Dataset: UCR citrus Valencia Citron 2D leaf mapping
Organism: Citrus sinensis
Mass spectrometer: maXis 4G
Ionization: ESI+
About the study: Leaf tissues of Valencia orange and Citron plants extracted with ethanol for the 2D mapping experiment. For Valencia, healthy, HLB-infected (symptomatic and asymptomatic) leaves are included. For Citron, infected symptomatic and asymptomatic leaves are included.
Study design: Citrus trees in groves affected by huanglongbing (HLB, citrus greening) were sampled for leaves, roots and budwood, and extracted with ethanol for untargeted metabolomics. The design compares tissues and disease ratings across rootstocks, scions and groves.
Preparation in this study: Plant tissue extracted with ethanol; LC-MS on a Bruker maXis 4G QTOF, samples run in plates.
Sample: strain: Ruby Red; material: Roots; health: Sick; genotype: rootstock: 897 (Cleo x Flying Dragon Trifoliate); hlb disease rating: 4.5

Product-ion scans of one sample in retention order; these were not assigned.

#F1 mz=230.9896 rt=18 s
strong (>30%): 229.154 230.987
medium (5-30%): 114.053 116.069 124.079 127.034 134.970 136.055 140.018 142.088 144.096 146.044 149.027 153.008 153.142 155.024 159.080 160.049 162.010 169.033 171.050 172.092 174.093 176.000 176.042 186.081 187.033 189.003 196.042 201.935 202.055 208.071 209.048 212.012 212.080 213.052

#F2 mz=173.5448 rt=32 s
strong (>30%): 171.040
medium (5-30%): 85.025 110.968 119.017 122.020 127.040 129.009 130.045 132.000 133.026 137.024 138.957 145.008 150.007 158.998 161.012 162.036 170.042 171.208

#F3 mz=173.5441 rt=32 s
strong (>30%): 171.040
medium (5-30%): 85.028 88.013 97.028 128.023 133.980 140.987 146.025 148.037 150.013 156.960 158.010 158.999 162.036 162.208 163.041 171.011 172.038
weak (<5%): 115.002 119.017 149.936

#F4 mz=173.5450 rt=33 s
strong (>30%): 171.040
medium (5-30%): 98.976 101.007 124.987 128.026 132.002 137.037 145.117 149.938 150.013 153.026 157.043 158.994 160.990 161.012 162.039 167.968 170.799
weak (<5%): 126.994

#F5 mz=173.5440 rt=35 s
strong (>30%): 171.040
medium (5-30%): 87.044 98.977 119.016 127.041 130.018 140.987 143.001 148.034 150.017 152.030 158.995 162.036 162.190 166.187 170.918 171.006
weak (<5%): 104.010 105.021 110.975 149.944 158.943 163.000

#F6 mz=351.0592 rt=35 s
strong (>30%): 143.007 148.075 160.076 203.022 221.031 263.044 310.127 341.077 349.142 351.060
medium (5-30%): 85.025 124.993 125.056 141.102 149.981 161.015 177.013 179.022 185.012 186.015 191.107 191.123 195.021 197.025 204.976 223.033 228.888 237.026 289.112 301.049 305.062 311.014 322.125 323.065 343.091 349.065

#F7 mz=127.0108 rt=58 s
strong (>30%): 84.959
medium (5-30%): 85.962 86.992 97.989 99.000 102.969 116.029 120.979

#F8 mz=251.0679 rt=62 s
strong (>30%): 234.950 251.068
medium (5-30%): 81.069 84.080 98.972 136.929 163.031 175.039 186.937 207.016 210.024 212.944 216.938 219.068 227.957 249.017
weak (<5%): 95.058 198.918 214.040 249.076

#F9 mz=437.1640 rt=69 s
strong (>30%): 437.163
medium (5-30%): 239.016 257.028 368.066 389.034 413.037
weak (<5%): 130.073 147.042 164.932 178.060 199.002 215.023 217.008 253.031 261.003 272.052 272.966 274.075 277.078 278.986 290.282 297.023 306.092 307.097 330.189 339.907 349.095 352.984 360.853 368.992 391.003 391.034 414.899 421.069 422.077 435.206

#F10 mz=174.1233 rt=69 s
strong (>30%): 174.123
medium (5-30%): 87.042 115.061 122.018 128.084 132.000 150.012
weak (<5%): 80.993 84.953 86.061 118.066 128.033 136.078 141.059 151.017 157.998 168.023

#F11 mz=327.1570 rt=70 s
strong (>30%): 271.101 327.155
medium (5-30%): 84.080 109.025 128.044 145.049 145.084 147.042 163.054 163.093 166.037 170.073 176.131 183.080 184.087 186.025 201.050 211.076 213.055 239.070 241.050 242.049 243.104 251.029 259.098 262.940 277.026 279.108 283.089 285.114 290.076 297.109 298.916 312.026 314.935 318.099

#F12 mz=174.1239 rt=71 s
strong (>30%): 174.123
medium (5-30%): 87.042 91.053 99.000 112.084 115.072 116.074 118.065 119.072 120.081 125.000 138.061 139.040 149.000 150.009 156.964 158.002 165.055 168.022 170.045
weak (<5%): 133.976

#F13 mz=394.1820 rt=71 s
strong (>30%): 308.146 394.183
medium (5-30%): 146.091 175.063 181.036 188.102 215.036 216.067 230.046 231.084 234.076 248.121 309.109 309.141
weak (<5%): 87.040 103.042 110.073 110.963 129.065 151.042 160.973 198.939 201.002 235.082 311.073 325.974 332.977 343.060 347.868 348.088 348.904 349.093 371.019 373.042 378.815 392.096

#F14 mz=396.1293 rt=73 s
strong (>30%): 234.076 308.145 394.181 396.128
medium (5-30%): 175.060 235.078
weak (<5%): 146.051 146.091 147.043 161.082 163.149 171.065 173.044 175.033 178.998 185.988 188.064 189.078 192.064 207.075 211.061 216.072 217.951 218.110 233.872 234.021 238.035 243.120 248.121 308.061 309.151 310.148 353.018 363.099 374.028 394.110

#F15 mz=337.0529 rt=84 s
strong (>30%): 337.053
medium (5-30%): 105.034 147.045
weak (<5%): 117.025 119.049 142.032 148.042 152.997 162.958 183.102 187.019 201.067 203.044 207.086 211.033 218.140 226.088 229.894 240.038 247.125 251.139 258.924 274.072 277.042 291.001 294.894 297.087 312.930 319.031 331.927

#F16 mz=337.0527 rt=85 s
strong (>30%): 147.043 337.054
medium (5-30%): 97.025 119.049 121.007 137.016 143.035 173.093 176.042 191.027 194.026 206.976 220.099 247.992 252.949 259.112 266.823 273.046 273.121 274.029 277.099 291.018 319.088 335.113 335.201
weak (<5%): 127.035 215.032 223.969 233.083 243.104 294.923 295.123 309.074 320.156

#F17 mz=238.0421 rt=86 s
strong (>30%): 147.044 209.062
medium (5-30%): 86.977 98.976 110.995 112.072 126.006 128.007 128.983 131.054 132.982 143.008 146.842 156.976 158.994 162.994 169.001 173.085 175.096 176.102 177.007 184.028 203.113 211.056 213.074 213.919 218.934 220.974 221.924 225.049 228.075 229.995 230.099 234.947 238.042

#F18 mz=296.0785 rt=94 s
strong (>30%): 163.038 273.062
medium (5-30%): 161.012 164.043 185.011 201.004 219.017 237.031 255.051 264.056 285.074 291.039
weak (<5%): 85.029 98.976 110.975 119.047 124.992 130.998 143.000 156.198 170.022 177.008 182.995 189.006 200.037 203.023 205.051 212.036 221.034 255.018 264.032 274.064 275.060 279.017 282.068 296.082

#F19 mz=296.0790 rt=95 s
strong (>30%): 163.039 273.063
medium (5-30%): 105.035 158.996 201.005 203.024 219.016 227.038 237.029 255.052 264.060 282.067 285.072 291.039
weak (<5%): 98.974 110.974 112.990 119.048 124.992 130.999 134.994 143.001 149.013 156.029 161.013 164.043 165.046 171.002 185.011 189.005 191.024 200.031 233.037 274.063 275.063 291.016

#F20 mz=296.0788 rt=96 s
strong (>30%): 105.033 163.038 273.061
medium (5-30%): 97.027 124.986 131.001 146.992 149.015 161.014 164.041 170.023 185.010 203.024 210.033 237.026 264.057 285.072 291.035
weak (<5%): 98.974 112.987 119.049 125.015 143.002 147.043 219.015 221.029 235.072 243.053 255.053 261.011 261.026 261.993 273.023 276.317 277.066 279.019

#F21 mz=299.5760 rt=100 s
strong (>30%): 193.048 279.061 288.064
medium (5-30%): 85.026 134.029 142.998 146.972 161.011 162.987 178.027 192.041 194.048 194.997 196.251 206.038 215.022 215.047 217.000 219.023 223.165 224.039 231.099 237.025 250.965 252.049 255.037 264.977 267.969 268.935 269.948 269.985 270.040 278.047 285.033 289.078 291.989

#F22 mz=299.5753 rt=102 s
strong (>30%): 193.049 279.063
medium (5-30%): 85.028 119.041 129.054 143.006 146.993 152.076 163.040 164.983 167.024 174.852 175.121 185.057 193.000 194.053 200.985 206.034 209.126 222.072 231.098 237.031 258.993 262.027 270.057 278.218 278.760 280.066 288.064 297.075
weak (<5%): 97.027 121.028 133.054 231.016 232.099 241.034

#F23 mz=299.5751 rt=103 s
strong (>30%): 193.048 279.034 279.067
medium (5-30%): 84.959 85.030 126.064 142.084 158.994 175.037 176.033 182.061 191.998 195.057 200.025 204.034 211.039 212.894 219.101 228.935 229.082 230.924 231.101 241.003 244.945 255.045 266.061 266.953 267.948 277.094 280.103 285.030 287.036 289.007 289.110 291.015 297.045

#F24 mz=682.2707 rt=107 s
strong (>30%): 207.065 682.268
medium (5-30%): 152.107 175.037 208.066 520.217
weak (<5%): 87.039 121.063 138.021 147.041 148.054 160.989 173.114 175.080 176.074 177.066 209.065 227.055 253.112 316.124 351.098 356.021 369.126 375.102 412.134 421.041 464.283 467.208 467.512 491.127 521.216 522.230 532.030 555.561 587.155 627.023

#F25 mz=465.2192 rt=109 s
strong (>30%): 151.039 176.071 289.052 465.219
medium (5-30%): 85.023 103.054 105.025 115.038 121.060 122.073 127.036 152.107 159.120 161.130 207.076 218.049 218.065 218.117 219.019 229.085 240.004 256.095 259.089 279.059 284.103 290.163 307.084 318.128 321.077 349.657 374.125 376.879 380.169 421.047 422.172 463.112

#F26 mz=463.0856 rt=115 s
strong (>30%): 161.130 215.031 463.079
medium (5-30%): 85.018 91.054 96.016 97.026 100.955 124.018 133.053 145.100 146.049 147.005 176.071 178.134 183.099 193.050 211.095 224.013 229.082 236.023 237.030 249.057 258.048 279.054 288.967 288.986 299.086 314.063 332.958 351.862 359.926 362.039 416.837 428.848 461.196

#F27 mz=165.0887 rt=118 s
strong (>30%): 165.088
medium (5-30%): 84.954 102.971 124.086 125.983 133.978 135.944 138.087 142.985 144.000 144.984 162.010

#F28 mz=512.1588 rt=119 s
strong (>30%): 229.086
medium (5-30%): 175.039 187.037 230.090 391.139 392.143 512.160
weak (<5%): 132.007 133.053 137.061 159.041 159.077 185.112 186.076 186.099 187.077 194.054 197.035 201.095 208.063 215.060 225.147 229.217 238.074 241.046 243.104 245.093 251.135 281.080 297.854 299.089 325.111 350.090 381.050 509.107 509.145

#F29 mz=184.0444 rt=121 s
strong (>30%): 159.970 179.048
medium (5-30%): 97.967 102.955 113.963 115.962 115.980 115.998 131.975 133.976 138.992 141.963 142.984 155.978 160.952 161.038 170.044 174.986 177.024 177.968 181.021 182.051

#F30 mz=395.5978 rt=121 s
strong (>30%): 193.050
medium (5-30%): 85.028 97.989 120.085 125.091 146.023 147.047 148.054 151.022 163.081 168.108 187.081 189.050 194.111 207.067 220.061 221.061 229.090 240.058 247.059 248.052 258.062 282.066 291.128 312.087 312.990 332.854 338.002 350.085 351.047 363.056 372.016 377.087 381.048 393.105 393.196

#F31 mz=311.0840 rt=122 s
strong (>30%): 193.049 288.069
medium (5-30%): 178.030 194.051 201.004 219.015 237.029 270.054 289.069 291.036 297.073
weak (<5%): 110.975 124.993 131.003 140.983 142.999 149.057 167.023 179.027 185.012 185.028 203.022 205.034 206.035 207.068 217.036 261.057 267.015 270.988 273.026 279.056 287.042 290.994 300.078 309.062 309.091

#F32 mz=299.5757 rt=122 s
strong (>30%): 193.050
medium (5-30%): 87.043 107.087 150.093 152.023 159.111 161.090 163.115 170.011 175.040 176.044 194.056 202.983 211.038 218.989 227.011 231.098 232.930 235.070 237.015 238.016 244.025 248.939 256.035 262.023 270.061 275.018 279.072 285.112 287.034 288.069 291.036 297.073
weak (<5%): 161.030 221.053 278.002

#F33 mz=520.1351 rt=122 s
strong (>30%): 193.048 207.066 355.102 520.138
medium (5-30%): 145.098 147.045 150.034 153.052 159.042 175.039 178.022 179.146 193.011 194.050 203.069 215.029 215.108 225.148 226.151 261.046 272.071 299.060 302.052 331.104 342.087 349.034 356.094 368.093 369.120 370.083 375.083 444.098 476.847 501.156 517.229 518.198

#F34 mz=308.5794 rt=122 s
strong (>30%): 193.048 288.065
medium (5-30%): 143.001 171.031 189.045 194.050 194.144 206.008 233.032 237.029 260.052 270.059 278.191 279.063 286.936 291.087 297.081 307.059
weak (<5%): 86.098 109.026 152.022 161.015 164.045 170.999 208.113 216.067 217.883 219.012 234.080 244.049 252.039 287.036 287.060 288.024 289.067 293.063

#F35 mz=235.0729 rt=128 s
strong (>30%): 203.069 230.097 235.074
medium (5-30%): 85.029 98.976 116.068 127.032 129.054 147.064 152.996 165.920 171.045 173.025 178.075 179.034 179.932 186.101 187.036 191.129 193.036 201.164 204.076 207.140 211.023 211.070 211.950 213.967 214.018 216.931 219.020 223.060 223.094 223.954 224.078 229.998

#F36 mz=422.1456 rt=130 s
strong (>30%): 134.059 242.118
medium (5-30%): 121.025 121.063 135.062 158.061 176.070 177.074 188.070 210.090 243.118 249.111 258.112 260.093 260.127 261.091
weak (<5%): 122.074 130.068 145.047 148.050 172.080 174.062 175.047 200.075 202.076 208.069 212.109 227.110 259.113 260.052 275.038 277.122 278.086 301.094 398.145 405.135

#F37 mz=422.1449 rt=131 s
strong (>30%): 134.059
medium (5-30%): 135.062 188.070 200.069 242.117 260.088 260.128 422.141
weak (<5%): 97.026 103.963 118.067 121.029 132.041 145.049 148.057 153.018 205.055 210.087 212.067 243.066 243.119 249.027 256.097 258.110 261.095 261.133 270.074 272.089 300.085 323.049 324.090 366.132 384.128 402.113 404.149 420.142

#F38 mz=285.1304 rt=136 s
strong (>30%): 285.130
medium (5-30%): 251.050 262.945
weak (<5%): 104.053 134.107 142.962 151.005 170.061 171.116 171.833 180.977 183.064 185.052 187.003 187.051 201.045 207.136 215.054 225.053 227.054 227.086 228.886 232.082 234.956 239.062 240.067 241.051 243.097 244.099 246.935 251.023 253.953 257.029 273.017 273.084 283.095

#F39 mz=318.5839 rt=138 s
strong (>30%): 307.075
medium (5-30%): 153.008 175.030 181.087 189.097 191.037 194.107 204.019 204.075 206.047 208.040 219.015 222.078 223.924 229.083 231.103 232.044 237.966 240.777 241.055 244.985 245.075 255.065 275.022 276.082 283.027 297.085 298.053 299.071 301.924 308.017 308.077 309.036 311.994 316.051 316.079

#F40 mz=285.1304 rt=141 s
strong (>30%): 285.133
medium (5-30%): 85.027 85.087 254.771
weak (<5%): 127.047 145.014 159.119 160.035 163.091 165.069 172.039 178.966 187.147 191.070 195.057 199.112 208.079 210.027 216.101 219.015 220.048 221.084 223.142 234.992 237.046 242.144 244.943 251.065 251.096 252.075 254.931 262.954 263.900 272.911 275.020 282.122
